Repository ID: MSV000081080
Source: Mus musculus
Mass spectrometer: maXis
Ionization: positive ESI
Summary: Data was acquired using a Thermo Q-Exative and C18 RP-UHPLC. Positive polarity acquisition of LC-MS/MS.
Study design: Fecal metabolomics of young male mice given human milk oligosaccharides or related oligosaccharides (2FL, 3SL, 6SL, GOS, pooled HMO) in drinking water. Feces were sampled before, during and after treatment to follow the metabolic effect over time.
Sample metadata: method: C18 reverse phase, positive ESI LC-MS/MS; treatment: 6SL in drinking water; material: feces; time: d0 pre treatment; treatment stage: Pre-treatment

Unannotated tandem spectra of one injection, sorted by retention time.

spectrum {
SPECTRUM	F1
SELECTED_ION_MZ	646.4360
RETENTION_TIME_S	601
        mz height (%)
=====================
  117.0911         66
  133.0826         51
  175.1280         36
  191.1237         40
  289.1605         40
  347.2029         62
  380.2393         45
  387.2291         40
  388.2353         58
  389.2437         52
  405.2387         52
  409.2579         63
  417.2536         70
  429.2775         40
  438.7822         40
  446.2748         92
  446.7779         85
  447.2867         95
  463.2953         38
  466.2924         45
  475.3058        100
  489.2940         37
  504.3129         51
  505.3311         61
  525.3456         54
  525.8387         42
  533.3407         38
  563.3705         41
}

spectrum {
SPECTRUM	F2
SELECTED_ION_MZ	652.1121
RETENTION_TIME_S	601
        mz height (%)
=====================
  117.0908        100
  133.0855         68
  255.1533         51
  347.2021         82
  351.2176         99
  371.2310         58
  388.2351         58
  389.2433         78
  402.2490         47
  405.2431         64
  409.2568         50
  417.2616         61
  433.2703         51
  447.2851         76
  463.2806         64
  466.3015         53
  503.3100         58
  504.3174         61
  505.3296         52
  563.3700         60
  621.4120         99
  638.4023         54
  648.4202         50
  648.7540         62
  649.0905         68
  649.4287         62
  649.6637         60
  650.1729         47
}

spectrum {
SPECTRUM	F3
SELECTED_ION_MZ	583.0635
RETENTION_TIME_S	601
        mz height (%)
=====================
  117.0896         26
  157.1046         19
  157.1205         23
  175.1293         44
  197.1139         21
  233.1735         20
  313.1976         29
  322.2003         22
  331.2048         32
  350.2132         19
  351.2198         24
  351.7184         20
  371.2361         21
  380.2404         64
  389.2464        100
  409.2643         78
  409.7609         26
  438.2826         56
  438.7856         21
  445.2737         23
  447.2890         82
  448.2858         22
  458.2883         19
  467.3021         39
  467.8031         21
  496.3179         23
  505.3321         52
  525.3447         22
}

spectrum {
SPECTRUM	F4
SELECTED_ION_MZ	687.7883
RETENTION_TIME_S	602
        mz height (%)
=====================
  117.0889          2
  157.1205          2
  175.1315          3
  313.1970          2
  361.2113          2
  371.2333          2
  391.2227          2
  409.2551          2
  419.2559          2
  424.2654          1
  424.7632          2
  439.7706          2
  447.2892          2
  453.7856          1
  463.2804          3
  477.2934          2
  489.3052          2
  497.3156          2
  505.3222          2
  533.3406          2
  639.0825          6
  639.4263          2
  639.7507          3
  668.1028          2
  668.4247          2
  668.7814          1
  685.4280          2
  687.7879        100
}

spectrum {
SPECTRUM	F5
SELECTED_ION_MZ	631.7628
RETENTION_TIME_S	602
        mz height (%)
=====================
  115.0737         48
  117.0891         74
  147.0999         43
  255.1530         43
  342.2156         40
  351.2224         53
  357.2161         42
  361.2197         44
  380.2390         49
  389.2442         62
  395.2464         96
  409.2592        100
  409.7585         65
  419.2537         49
  424.2660         74
  433.2727         48
  438.2827         46
  447.2874         65
  453.2857         93
  467.3033         74
  467.8038         49
  477.2968         61
  482.3068         40
  505.3274         44
  511.8397         40
  535.3376         43
  563.3735         47
  621.4142         49
}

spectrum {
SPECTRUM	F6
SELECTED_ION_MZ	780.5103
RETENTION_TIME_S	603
        mz height (%)
=====================
   89.0564          2
  117.0895          3
  158.0836          2
  177.1105          3
  197.1132          2
  281.1832          2
  391.2277          2
  410.2473          2
  447.2715          2
  454.2708          2
  468.7984          2
  511.3214          2
  519.3218          2
  526.3412          2
  563.3603          2
  584.3933          2
  702.4677          4
  716.8202          2
  726.1311          2
  731.4744          2
  731.8080          3
  732.1352          6
  732.4789          4
  732.8323          2
  733.4867          2
  755.4882          2
  769.4760          2
  780.5096        100
}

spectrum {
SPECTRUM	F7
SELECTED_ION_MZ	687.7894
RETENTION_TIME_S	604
        mz height (%)
=====================
   89.0601          1
  108.0852          1
  157.1191          1
  175.1319          1
  344.2083          1
  361.2215          1
  366.2233          1
  375.2248          1
  380.2373          1
  409.2650          1
  410.2552          1
  417.2560          1
  419.2593          1
  424.2616          1
  433.2747          1
  447.2932          1
  448.2867          1
  449.2644          1
  453.2919          1
  482.3013          1
  555.8547          1
  607.3974          1
  639.0936          1
  639.4153          1
  671.9171          1
  679.4552          1
  681.4443          1
  687.7891        100
}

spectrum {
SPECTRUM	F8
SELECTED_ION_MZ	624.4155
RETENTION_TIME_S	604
        mz height (%)
=====================
  117.0906          2
  186.9624          2
  289.9427          1
  331.2033          1
  331.9515          2
  375.2281          2
  393.9651          2
  402.2541          1
  409.2614          2
  415.9652          1
  419.2553          1
  433.2746          3
  447.2862          1
  460.2953          2
  460.7848          1
  475.9933          3
  477.9865          4
  489.3131          2
  491.3124          2
  496.8334          1
  505.3268          2
  540.0009          7
  541.0045          2
  549.3530          2
  558.0085          3
  563.3726          1
  622.0233         56
  624.4147        100
}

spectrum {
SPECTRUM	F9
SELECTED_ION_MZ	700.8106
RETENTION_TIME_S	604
        mz height (%)
=====================
   87.0445         43
  157.1006         32
  157.1201         31
  175.1301         29
  352.2079         29
  380.2410         31
  389.2489         71
  403.7490         30
  432.2638         74
  447.2874         57
  460.2881         33
  461.2853         75
  490.3088         34
  491.3139         34
  497.3129         38
  505.3275         72
  519.3249         35
  548.3478         37
  563.3691         45
  621.4119         42
  653.4260         33
  667.4224         30
  679.4545         50
  697.1180         53
  697.4536        100
  697.7932         93
  698.1263         31
  698.4702         38
}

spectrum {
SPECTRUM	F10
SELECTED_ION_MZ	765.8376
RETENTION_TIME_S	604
        mz height (%)
=====================
  108.0834          1
  173.1032          1
  195.7774          2
  291.2134          1
  366.2275          2
  396.2439          2
  410.2440          2
  432.2656          2
  453.2838          1
  482.3043          2
  497.3160          1
  505.3205          1
  521.3224          1
  565.3444          1
  599.3817          1
  653.4070          2
  681.4280          2
  711.4550          2
  716.8066          2
  717.1383          6
  717.4794          4
  717.8088          2
  718.1470          1
  718.4770          1
  725.4550          2
  763.4932          2
  764.0001          1
  765.8376        100
}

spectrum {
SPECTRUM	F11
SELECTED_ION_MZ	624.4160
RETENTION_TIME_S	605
        mz height (%)
=====================
  108.0863          1
  117.0903          2
  255.1557          1
  290.9253          1
  313.1946          1
  331.2012          2
  331.9491          1
  351.9557          1
  389.2440          2
  393.9662          2
  402.2541          1
  409.2575          1
  413.9729          1
  415.9664          1
  431.2762          1
  433.2708          1
  447.2908          2
  455.9830          2
  475.9880          2
  477.9826          2
  491.3138          2
  505.3270          1
  540.0024          5
  541.0084          2
  558.0107          3
  563.3665          2
  622.0224         44
  624.4156        100
}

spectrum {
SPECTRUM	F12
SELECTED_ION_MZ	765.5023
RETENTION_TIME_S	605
        mz height (%)
=====================
   99.0797          2
  117.0896          2
  133.0834          2
  330.2006          1
  333.1811          1
  381.2307          2
  405.2456          2
  424.2645          1
  425.2444          2
  446.2827          1
  483.2959          1
  511.8322          2
  548.3519          2
  555.8610          1
  565.3572          1
  651.4321          1
  652.4292          1
  673.1021          2
  702.4622          2
  711.7961          2
  716.8050          2
  717.1437          5
  717.4701          2
  717.8029          2
  718.1337          2
  761.8306          1
  762.7968          2
  765.5021        100
}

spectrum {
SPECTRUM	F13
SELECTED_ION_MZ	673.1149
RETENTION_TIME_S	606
        mz height (%)
=====================
  108.0848          1
  117.0893          1
  157.1204          2
  175.1311          2
  186.1223          1
  233.1745          2
  313.1963          1
  373.2256          1
  388.2386          1
  389.2440          1
  391.2264          1
  405.2399          1
  446.2771          1
  449.2736          1
  463.2870          1
  475.3015          1
  482.3141          1
  491.3085          2
  505.3291          1
  561.3528          1
  563.3698          2
  621.4051          1
  624.4180          2
  637.3969          1
  638.4160          1
  670.0848          1
  671.4329          2
  673.1138        100
}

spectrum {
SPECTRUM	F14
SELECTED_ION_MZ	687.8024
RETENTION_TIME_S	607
        mz height (%)
=====================
  175.1327          1
  333.1929          1
  380.2481          1
  381.2387          1
  389.2502          1
  391.2368          1
  409.2706          1
  410.2578          1
  431.2809          1
  438.2877          1
  439.2840          1
  439.7731          1
  447.2969          1
  449.2704          1
  467.3098          1
  468.3026          1
  497.3218          1
  505.3336          1
  555.3666          1
  563.3806          1
  621.4189          1
  622.4257          1
  679.4637          1
  687.8029        100
}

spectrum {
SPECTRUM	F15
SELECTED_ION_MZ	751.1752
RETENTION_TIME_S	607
        mz height (%)
=====================
  151.0860          2
  157.1259          2
  345.2049          1
  374.2327          1
  419.2676          2
  421.2439          1
  424.2742          1
  425.2644          1
  439.2797          1
  447.2918          2
  475.3103          2
  482.3150          1
  490.3113          1
  526.3452          1
  673.1341          1
  687.8057          1
  688.1346          2
  696.8011          1
  697.4717          1
  702.4768          3
  702.8099          4
  703.1498          1
  704.1288          1
  709.4793          1
  717.4759          1
  739.4878          1
  748.5222          1
  751.1750        100
}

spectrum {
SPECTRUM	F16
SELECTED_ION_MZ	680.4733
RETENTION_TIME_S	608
        mz height (%)
=====================
  115.0761         45
  117.0923         72
  177.1142         46
  179.1192         35
  233.1755         49
  313.2008         71
  333.1895         56
  351.2264         52
  371.2482         37
  380.2492         55
  381.2387         35
  381.7365         50
  389.2543         77
  391.2344         76
  409.2704         38
  410.2575         90
  438.2901         40
  439.2835        100
  439.7785         55
  447.2975         58
  449.2746         37
  468.3043         82
  468.8062         39
  497.3258         56
  526.3453         52
  624.7613         35
  658.4478         40
  678.4567         34
}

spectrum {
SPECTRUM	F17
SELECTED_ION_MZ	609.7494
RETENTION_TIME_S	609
        mz height (%)
=====================
   87.0447          1
  117.0911          1
  313.1956          1
  331.2096          1
  371.2422          1
  389.2532          1
  409.2716          1
  438.2905          1
  438.7934          1
  447.2950          3
  458.3065          1
  467.3128          2
  505.3389          2
  506.3371          1
  524.3446          1
  563.3771          2
  609.7490        100
}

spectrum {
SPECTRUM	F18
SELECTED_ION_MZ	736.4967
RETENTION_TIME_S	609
        mz height (%)
=====================
   87.0459          2
   89.0611          1
  117.0902          1
  137.1067          1
  330.2058          1
  366.2266          1
  388.2448          1
  409.2613          1
  410.2604          1
  424.7704          1
  453.2911          2
  463.2824          1
  467.8248          1
  475.3062          1
  482.3149          1
  497.3198          2
  504.3266          1
  526.3460          1
  593.3941          1
  596.4034          1
  687.4558          4
  687.7961          4
  688.1328          5
  688.4658          1
  688.7941          1
  717.1511          2
  719.4753          1
  736.4960        100
}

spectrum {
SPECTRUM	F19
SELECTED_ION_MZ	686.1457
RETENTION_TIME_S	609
        mz height (%)
=====================
  186.1234         47
  352.2124         30
  371.2446         40
  380.2468         39
  381.2375         39
  389.2507         81
  391.2350         35
  409.2639         50
  410.2536         32
  410.7636         34
  438.2834         30
  439.2761         38
  447.2909         38
  449.2725         37
  468.3011         58
  468.8018         37
  505.3397         77
  613.4081         37
  621.4169         37
  623.4015         37
  679.4605         36
  681.4435         49
  682.4521         77
  682.7840        100
  683.1201         92
  683.4544         81
}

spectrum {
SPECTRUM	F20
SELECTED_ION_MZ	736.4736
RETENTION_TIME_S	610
        mz height (%)
=====================
   99.0773          1
  115.0705          1
  133.0818          1
  313.1889          1
  363.1897          1
  367.2058          1
  377.2026          1
  381.2221          1
  389.2436          1
  405.2369          1
  417.2556          1
  424.2560          2
  432.2587          1
  446.2682          1
  453.2756          1
  468.2844          1
  474.2937          1
  489.3068          1
  512.3196          1
  526.3301          1
  672.7643          1
  682.7625          1
  687.4401          2
  687.7778          2
  688.1074          2
  689.4352          1
  734.1094          1
  736.4739        100
}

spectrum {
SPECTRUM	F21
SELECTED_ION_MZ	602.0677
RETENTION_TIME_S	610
        mz height (%)
=====================
  115.0714         23
  117.0876         59
  157.0990         21
  175.1289         25
  313.1889         33
  322.1965         30
  331.1994         34
  371.2275         23
  380.2346         60
  389.2387         67
  390.2406         32
  408.2517         21
  409.2548        100
  409.7561         22
  429.2691         30
  438.2754         82
  438.7734         27
  439.2741         26
  447.2809         39
  448.2817         25
  467.2972         55
  467.7964         25
  487.3026         23
  496.3149         38
  505.3173         64
  545.3494         25
  554.8597         23
  563.3615         26
}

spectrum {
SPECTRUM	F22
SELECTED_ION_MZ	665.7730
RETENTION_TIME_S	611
        mz height (%)
=====================
  117.0876         51
  197.1084         40
  331.1980         51
  351.2106         63
  359.2125         46
  379.7285         51
  380.2368         75
  388.2316         90
  389.2418         51
  405.2355         62
  409.2555         57
  417.2498         76
  438.2754         94
  445.2648         45
  446.2740         80
  447.2781         90
  453.2802         40
  463.2765         63
  466.2817         45
  467.2964        100
  475.2919         73
  496.3161         40
  504.3117         62
  505.3232         49
  525.3282         50
  562.3530         54
  582.3843         43
  621.4031         53
}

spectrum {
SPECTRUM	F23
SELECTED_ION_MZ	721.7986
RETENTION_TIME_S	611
        mz height (%)
=====================
  115.0722          1
  117.0879          1
  157.1177          1
  175.1275          2
  177.1066          1
  205.1377          1
  233.1707          1
  313.1902          1
  347.1927          1
  388.2251          1
  417.2483          1
  417.7569          1
  419.2523          1
  423.2513          1
  463.2724          2
  482.2993          2
  487.3075          1
  491.2965          1
  504.3145          1
  505.3222          1
  540.3282          1
  651.4030          2
  672.7662          2
  673.1005          4
  673.4327          4
  673.7698          3
  719.4433          2
  721.7990        100
}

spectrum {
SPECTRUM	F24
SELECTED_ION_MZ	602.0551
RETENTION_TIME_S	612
        mz height (%)
=====================
  117.0843         42
  157.0945         23
  157.1178         28
  175.1259         29
  186.1154         22
  255.1472         24
  313.1839         40
  331.1921         31
  351.2044         36
  351.7070         30
  371.2200         35
  380.2272         62
  389.2340         71
  390.2377         28
  409.2456        100
  409.7467         36
  438.2683         90
  438.7683         37
  445.2514         28
  447.2706         72
  467.2892         26
  467.7872         20
  496.3078         25
  497.3037         24
  505.3124         54
  525.3228         25
  525.8271         21
  563.3470         46
}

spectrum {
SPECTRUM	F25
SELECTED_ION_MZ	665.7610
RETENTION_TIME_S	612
        mz height (%)
=====================
  117.0863         78
  191.1194         71
  347.1856         63
  388.2239         69
  389.2305         73
  405.2251         59
  409.2490         84
  409.7480         64
  417.2430         71
  438.2675        100
  438.7680         63
  445.2609         61
  446.2631         68
  447.2717         90
  467.2870         74
  475.2864         67
  475.7837         61
  504.3057         68
  504.8073         56
  505.3071         83
  525.3224         56
  533.3227         55
  563.3434         55
  643.4001         67
  643.7377         65
  663.3998         68
  663.9088         67
  664.0771         57
}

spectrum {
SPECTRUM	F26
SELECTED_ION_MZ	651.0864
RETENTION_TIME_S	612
        mz height (%)
=====================
  117.0852         58
  186.1135         54
  215.1333         44
  351.2091         47
  366.2108         44
  380.2270         60
  389.2339         70
  390.2383         45
  395.2303         64
  402.2383         52
  409.2449         57
  409.7479         49
  419.2406         45
  424.2508        100
  424.7510         93
  438.2651         59
  447.2716         84
  453.2686         67
  453.7660         52
  467.2853         47
  477.2798         68
  482.2869         54
  482.7881         41
  489.2967         40
  496.3080         53
  505.3105         56
  535.3164         57
  621.3853         40
}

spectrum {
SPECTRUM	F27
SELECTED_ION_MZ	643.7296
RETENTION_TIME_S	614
        mz height (%)
=====================
   79.0593          1
   87.0416          1
  108.0766          1
  117.0840          2
  157.1138          1
  175.1219          2
  186.1137          1
  313.1781          1
  331.1906          1
  351.1999          1
  375.2082          2
  389.2237          2
  402.7310          1
  431.2439          2
  433.2495          3
  438.2556          2
  447.2637          2
  467.2725          2
  496.3031          1
  505.3045          2
  518.8115          1
  563.3412          3
  564.3434          1
  621.3807          1
  641.8787          1
  642.1107          1
  643.7293        100
}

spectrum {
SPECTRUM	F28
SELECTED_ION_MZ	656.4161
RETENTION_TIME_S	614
        mz height (%)
=====================
  117.0832         55
  331.1875         30
  361.1991         42
  366.2042         46
  366.7103         33
  371.2237         30
  373.2114         36
  389.2246        100
  395.2246         36
  409.2407         33
  419.2353         47
  420.2410         34
  424.2446         52
  438.2602         45
  447.2641         52
  477.2711         33
  482.2829         41
  482.7809         30
  505.3005         57
  563.3389         43
  607.3567         34
  609.3743         46
  621.3801         40
  651.3823         50
  652.3838         34
  653.1418         45
  653.3881         51
}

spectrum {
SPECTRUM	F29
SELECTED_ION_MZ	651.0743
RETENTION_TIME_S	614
        mz height (%)
=====================
  117.0850         58
  157.1133         42
  186.1103         71
  255.1402         46
  361.1952         48
  366.2050         53
  380.2194         39
  389.2264         51
  395.2263         49
  395.7258         57
  402.2299         42
  409.2400         77
  419.2361         52
  424.2417         43
  431.2469         63
  433.2506         38
  438.2565         66
  447.2633         57
  453.2637        100
  453.7585         43
  467.2784         49
  477.2724         59
  482.2822         76
  496.3000         38
  511.3055         54
  540.3181         52
  563.3384         42
  649.3855         42
}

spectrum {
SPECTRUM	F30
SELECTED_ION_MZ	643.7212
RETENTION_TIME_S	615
        mz height (%)
=====================
  115.0659          1
  117.0819          2
  175.1236          1
  186.1093          1
  342.1944          1
  342.6924          1
  375.2062          1
  380.2198          1
  389.2222          1
  402.2264          1
  409.2378          1
  433.2441          1
  447.2614          1
  460.2659          1
  460.7609          1
  467.2743          1
  489.2822          1
  491.2829          1
  505.2943          2
  547.3192          1
  563.3308          1
  607.3591          1
  621.3698          1
  633.5623          1
  642.1250          1
  643.7220        100
}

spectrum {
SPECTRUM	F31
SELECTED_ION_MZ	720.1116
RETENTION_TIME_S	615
        mz height (%)
=====================
  117.0822         41
  186.1093         37
  351.1961         36
  374.1978         40
  377.1878         60
  380.2154         58
  389.2210         66
  409.2339         49
  432.2391         74
  433.2404         37
  438.2488         60
  439.7485         40
  447.2584        100
  461.2537         43
  467.7792         36
  468.2629         43
  490.2717         43
  505.2960         58
  519.7950         43
  548.3139         46
  563.3350         49
  672.7346         54
  673.0756         38
  679.4048         45
  716.4179         84
  716.7599         82
  717.0911         74
  717.4253         39
}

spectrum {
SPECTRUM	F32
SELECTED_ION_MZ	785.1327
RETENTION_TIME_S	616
        mz height (%)
=====================
  133.0754          2
  151.0748          2
  175.1205          2
  319.1469          2
  330.1799          2
  337.1856          2
  345.1789          2
  381.2045          2
  497.2853          2
  519.2936          2
  534.2968          2
  548.3069          2
  672.7228          2
  707.0934          2
  709.4095          2
  722.4457          2
  731.1097          2
  736.0988          4
  736.4374          8
  736.7770          4
  737.1006          4
  737.4385          2
  739.4111          2
  740.7938          2
  765.7965          2
  781.1170          2
  783.4609          2
  785.1337        100
}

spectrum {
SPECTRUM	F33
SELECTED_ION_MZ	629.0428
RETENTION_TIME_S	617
        mz height (%)
=====================
  108.0765          1
  117.0810          2
  157.1060          2
  175.1196          2
  313.1730          3
  331.1812          2
  380.2138          3
  389.2194          2
  409.2292          2
  409.7319          2
  438.2500          2
  447.2574          4
  467.2686          2
  505.2923          3
  506.2935          2
  545.3370          1
  563.3310          3
  609.3645          2
  621.3682          3
  627.3610          3
  629.0433        100
}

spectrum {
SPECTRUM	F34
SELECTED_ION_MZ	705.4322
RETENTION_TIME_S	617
        mz height (%)
=====================
  117.0810         55
  133.0735         88
  175.1178         86
  351.1975         57
  375.2016         53
  389.2193         56
  409.2348         62
  409.7291         62
  410.2254         77
  417.2301         71
  439.7444         56
  449.2399         63
  468.2629         98
  468.7627         79
  496.2907         63
  497.2740         78
  505.2932         84
  526.3008         61
  555.3124         70
  563.3303         78
  621.3721         78
  623.3397         55
  658.0537         63
  658.3873        100
  681.3826         79
  701.7421         61
  702.0814         84
  702.4115         72
}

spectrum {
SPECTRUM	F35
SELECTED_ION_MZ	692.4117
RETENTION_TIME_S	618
        mz height (%)
=====================
  103.0683          1
  117.0813          1
  233.1572          1
  380.2140          1
  389.2152          1
  405.2088          1
  409.2341          1
  417.2264          1
  431.2430          1
  438.7575          1
  446.2443          1
  447.2570          2
  491.2749          1
  505.2911          1
  533.2966          1
  562.3172          1
  621.3640          1
  637.3584          1
  643.3801          1
  643.7159          1
  644.0496          2
  653.1091          1
  665.3823          1
  679.4014          1
  692.4121        100
}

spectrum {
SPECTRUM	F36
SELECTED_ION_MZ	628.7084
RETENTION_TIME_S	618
        mz height (%)
=====================
  117.0826          1
  175.1157          1
  313.1751          1
  331.1810          1
  380.2144          1
  389.2193          3
  400.2246          1
  409.2339          1
  409.7364          1
  429.2440          2
  438.2544          2
  447.2574          2
  448.2567          1
  467.2667          1
  491.2749          1
  505.2955          3
  563.3258          2
  619.3444          1
  621.3661          2
  622.3754          1
  628.7078        100
}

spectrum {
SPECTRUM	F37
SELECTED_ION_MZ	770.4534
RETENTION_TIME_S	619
        mz height (%)
=====================
  108.0751          1
  133.0757          1
  374.2014          2
  395.2126          1
  396.1961          2
  403.2123          1
  424.2399          1
  447.2627          1
  475.7661          1
  489.2762          1
  490.2663          1
  490.7817          2
  497.7851          1
  505.7726          1
  569.3292          2
  584.3259          2
  592.3412          1
  692.4167          1
  692.7447          2
  707.0907          1
  721.7607          4
  722.0930          5
  722.4193          4
  722.7750          2
  750.7722          2
  751.1071          1
  767.4492          1
  770.4521        100
}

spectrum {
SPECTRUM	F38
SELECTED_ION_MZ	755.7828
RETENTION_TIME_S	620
        mz height (%)
=====================
  157.1112          1
  165.0918          1
  175.1206          1
  417.2269          1
  439.2400          2
  446.2466          1
  475.2712          2
  533.3082          1
  535.3123          1
  593.3474          1
  651.3802          1
  692.0845          1
  692.4070          2
  692.4412          1
  701.7331          1
  706.7517          4
  706.9719          1
  707.0872          8
  707.4213          7
  707.7548          4
  708.0956          1
  708.4288          2
  709.4138          2
  711.6476          1
  736.1185          2
  752.1011          2
  753.4382          2
  755.7842        100
}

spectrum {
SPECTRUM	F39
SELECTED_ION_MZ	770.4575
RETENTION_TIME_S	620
        mz height (%)
=====================
  180.0936          1
  197.1010          1
  380.2155          1
  403.2139          2
  419.2306          1
  425.2313          1
  431.2386          1
  447.2433          1
  453.2670          1
  454.2676          1
  454.7369          1
  477.2654          1
  505.2764          3
  511.3072          1
  534.8032          1
  563.8156          1
  592.3249          1
  607.3624          1
  678.0797          2
  692.4155          2
  693.0825          1
  706.7498          1
  707.0847          1
  707.4190          1
  721.4239          2
  721.7618          5
  722.0986          2
  770.4576        100
}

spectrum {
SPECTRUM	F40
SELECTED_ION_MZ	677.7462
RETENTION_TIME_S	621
        mz height (%)
=====================
  117.0816          1
  233.1581          1
  351.2049          1
  361.1951          1
  380.2191          1
  395.2235          1
  395.7227          1
  419.2324          1
  424.2487          1
  438.2566          1
  438.7580          1
  447.2650          1
  467.2776          1
  482.2784          1
  505.2969          1
  511.3013          1
  563.3387          1
  598.3560          1
  621.3754          1
  629.0406          1
  629.3807          1
  629.7106          1
  651.3840          1
  674.8989          1
  675.1386          1
  675.3993          1
  675.6488          1
  677.7468        100
}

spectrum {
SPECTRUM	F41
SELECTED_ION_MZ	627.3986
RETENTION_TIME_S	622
        mz height (%)
=====================
  117.0813         26
  186.1110         28
  313.1786         42
  351.2028         42
  380.2191         55
  380.7214         30
  389.2232        100
  409.2388         56
  409.7431         24
  429.2508         32
  438.2591         50
  447.2613        100
  467.2737         34
  468.2819         26
  496.2968         28
  496.7938         26
  505.2996         83
  525.8188         33
  563.3360         88
  564.3396         25
  583.3478         27
  621.3745         52
}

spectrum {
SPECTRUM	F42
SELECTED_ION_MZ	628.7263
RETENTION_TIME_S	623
        mz height (%)
=====================
  117.0853          1
  186.1147          1
  313.1816          1
  331.1882          1
  371.2220          1
  380.2281          1
  389.2296          2
  409.2445          1
  409.7473          1
  429.2622          1
  438.2652          1
  438.7604          1
  447.2683          2
  467.2856          1
  487.2934          1
  496.3069          1
  496.8031          1
  505.3065          1
  525.3157          1
  563.3467          1
  621.3882          2
  622.3891          1
  628.7270        100
}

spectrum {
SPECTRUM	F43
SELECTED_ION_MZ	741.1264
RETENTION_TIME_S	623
        mz height (%)
=====================
   87.0405          1
   99.0773          2
  172.0963          1
  388.2204          1
  389.2331          1
  410.2266          1
  417.2390          2
  419.2355          1
  424.2544          2
  432.2403          1
  433.2591          1
  482.2882          1
  496.2969          1
  526.2912          1
  527.3170          1
  548.3211          1
  607.3759          1
  692.0983          6
  692.4271          6
  692.7653          4
  693.0918          2
  695.4315          1
  700.6606          1
  700.9078          1
  721.7773          1
  722.1080          1
  723.4370          1
  741.1269        100
}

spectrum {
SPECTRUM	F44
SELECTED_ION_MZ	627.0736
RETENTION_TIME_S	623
        mz height (%)
=====================
  117.0855         33
  186.1173         25
  233.1620         24
  313.1802         29
  331.1928         31
  351.2038         33
  380.2240         34
  389.2261        100
  409.2418         62
  409.7465         27
  438.2618         64
  438.7625         30
  447.2664         77
  467.2819         27
  496.3032         57
  505.3069         57
  506.3120         31
  525.3159         24
  525.8220         37
  563.3459         51
  621.3874         48
}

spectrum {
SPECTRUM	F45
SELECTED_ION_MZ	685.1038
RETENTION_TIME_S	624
        mz height (%)
=====================
  117.0851         42
  133.0781         79
  249.1518         41
  313.1782         77
  322.1830         43
  359.2016         40
  380.2245         47
  388.2228         53
  389.2289        100
  405.2218         50
  409.2419         56
  417.2381         56
  417.7448         63
  429.2580         40
  446.2593         54
  446.7651         53
  447.2647         82
  467.2810         55
  503.2907         53
  504.2985         62
  533.3184         58
  563.3387         54
  628.7213         42
  662.7424         42
  663.0790         73
  663.7454         42
  682.4294         53
  682.7607         41
}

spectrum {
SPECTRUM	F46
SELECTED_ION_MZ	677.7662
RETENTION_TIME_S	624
        mz height (%)
=====================
  117.0853          1
  175.1259          1
  317.1795          1
  361.2061          1
  366.2132          1
  380.2302          1
  389.2363          1
  419.2440          1
  424.2538          1
  424.7550          1
  438.2723          1
  447.2766          1
  453.2733          1
  467.2917          1
  482.2945          1
  505.3141          1
  511.3124          1
  535.3235          1
  621.3996          1
  629.0699          1
  629.7476          1
  651.4003          1
  677.7664        100
}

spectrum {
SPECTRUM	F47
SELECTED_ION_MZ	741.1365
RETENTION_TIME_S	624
        mz height (%)
=====================
  313.1839          1
  377.2048          1
  424.2555          1
  432.2535          2
  433.2523          1
  435.2333          1
  439.2647          1
  446.2625          1
  447.2745          1
  489.3013          1
  490.3036          1
  505.3141          1
  519.3190          2
  526.3147          1
  535.3260          1
  548.3380          1
  577.3447          1
  667.4116          1
  677.7669          1
  678.0989          1
  692.4410          2
  692.7816          1
  693.4378          1
  695.4276          1
  701.4246          1
  735.8770          1
  737.4706          1
  741.1382        100
}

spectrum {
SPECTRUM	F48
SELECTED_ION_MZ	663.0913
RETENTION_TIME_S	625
        mz height (%)
=====================
   81.0694          1
  108.0802          1
  115.0703          1
  244.1565          1
  322.1890          1
  373.2290          1
  375.2236          1
  389.2324          3
  390.2393          1
  402.2427          2
  419.2523          1
  447.2733          1
  460.2824          2
  467.2887          1
  489.3051          1
  496.3053          2
  505.3129          1
  554.3497          1
  563.3582          1
  621.3973          3
  622.3956          1
  657.7081          1
  660.2941          1
  663.0903        100
}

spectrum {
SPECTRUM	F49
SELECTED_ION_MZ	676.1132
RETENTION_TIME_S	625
        mz height (%)
=====================
  117.0866         46
  361.2043         59
  366.2111         47
  366.7140         62
  380.2281         99
  389.2333         60
  395.2340         60
  409.2471         57
  419.2436         58
  424.2572         84
  438.2681         62
  447.2715        100
  453.2750         78
  482.2962         53
  496.3144         51
  496.8091         54
  511.3136         54
  563.3539         80
  593.3621         44
  621.3967         60
  622.3923         50
  628.7348         48
  629.0690         86
  629.4046         55
}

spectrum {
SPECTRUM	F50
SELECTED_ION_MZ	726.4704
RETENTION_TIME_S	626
        mz height (%)
=====================
  158.9622          1
  313.1894          1
  352.2004          1
  389.2359          1
  395.2415          1
  402.2452          1
  439.2609          1
  440.2722          1
  446.7759          1
  447.2784          2
  467.2964          1
  475.2891          1
  489.3070          1
  504.3103          1
  511.3225          1
  533.3301          1
  549.3481          1
  555.3476          1
  662.7802          1
  663.1024          1
  666.4316          1
  677.4408          3
  677.7703          4
  678.1028          3
  678.4424          1
  689.4359          1
  722.9504          1
  726.4707        100
}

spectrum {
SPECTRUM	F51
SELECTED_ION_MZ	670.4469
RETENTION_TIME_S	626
        mz height (%)
=====================
  117.0870         36
  175.1296         30
  331.1956         30
  361.2126         39
  366.2154         30
  380.2313         30
  389.2424         30
  395.2378        100
  409.2550         43
  419.2498         62
  424.2591         30
  430.2553         29
  431.2641         29
  438.2754         61
  444.2825         29
  453.7768         28
  460.2885         45
  477.2874         44
  482.3040         40
  511.3170         43
  511.8194         35
  525.3217         28
  628.7414         38
  667.4207         29
  667.6680         56
  667.9214         69
  668.1036         36
  668.4277         44
}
